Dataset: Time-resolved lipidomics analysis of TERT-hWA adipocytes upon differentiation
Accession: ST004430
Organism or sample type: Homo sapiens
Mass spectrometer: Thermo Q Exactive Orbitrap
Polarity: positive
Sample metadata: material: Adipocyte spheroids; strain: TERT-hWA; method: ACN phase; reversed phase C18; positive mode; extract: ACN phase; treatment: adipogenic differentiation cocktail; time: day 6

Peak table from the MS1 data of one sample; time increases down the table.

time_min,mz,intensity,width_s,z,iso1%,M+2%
0.77,566.8886,8.5e5,11,-,-,-
0.77,525.2881,6.3e5,8,-,-,-
0.77,558.8571,5.1e5,11,-,-,-
0.77,262.2014,4.8e5,8,-,-,-
0.77,520.3328,4.1e5,10,-,-,-
0.77,284.1840,3.1e5,16,-,-,-
0.77,564.3593,2.7e5,10,-,-,-
0.81,294.1071,1.6e6,8,-,-,-
0.81,289.1259,1.1e6,8,-,-,-
0.81,344.2280,9.6e5,10,-,-,-
0.81,300.2018,9.3e5,10,-,-,-
0.81,293.1134,8.7e5,8,-,-,-
0.81,388.2543,7.1e5,10,-,-,-
0.81,432.2809,5.7e5,10,-,-,-
0.81,256.1756,5.3e5,10,-,-,-
0.81,476.3069,5.2e5,10,-,-,-
0.81,259.1153,4.4e5,10,-,-,-
0.81,283.1751,3.9e5,10,-,-,-
0.81,310.9128,3.8e5,13,-,-,-
0.81,378.9004,3.1e5,13,-,-,-
0.81,457.2774,2.6e5,16,1,20,-
0.81,271.1153,1.9e5,16,-,-,-
0.85,261.0750,5.9e6,8,1,11,-
0.85,273.1674,3.4e6,10,1,12,-
0.85,358.1220,2.8e6,8,1,21,-
0.85,267.1568,2.5e6,13,1,15,-
0.85,257.2225,1.1e6,8,-,-,-
0.85,285.1674,8.4e5,8,-,-,-
0.85,257.1361,6.9e5,13,-,-,-
0.85,301.1410,6.5e5,21,1,24,66
0.85,286.1265,4.7e5,8,-,-,-
0.85,335.1253,4.4e5,21,1,18,-
0.85,265.1413,3.9e5,16,-,-,-
0.85,251.1256,3.9e5,16,-,-,-
0.85,259.1517,3.7e5,13,-,-,-
0.85,309.1673,3.6e5,11,-,-,-
0.85,351.0995,2.9e5,27,-,-,-
0.85,283.1309,2.8e5,8,-,-,-
0.85,255.1205,2.7e5,8,-,-,-
0.85,303.1778,2.7e5,8,-,-,-
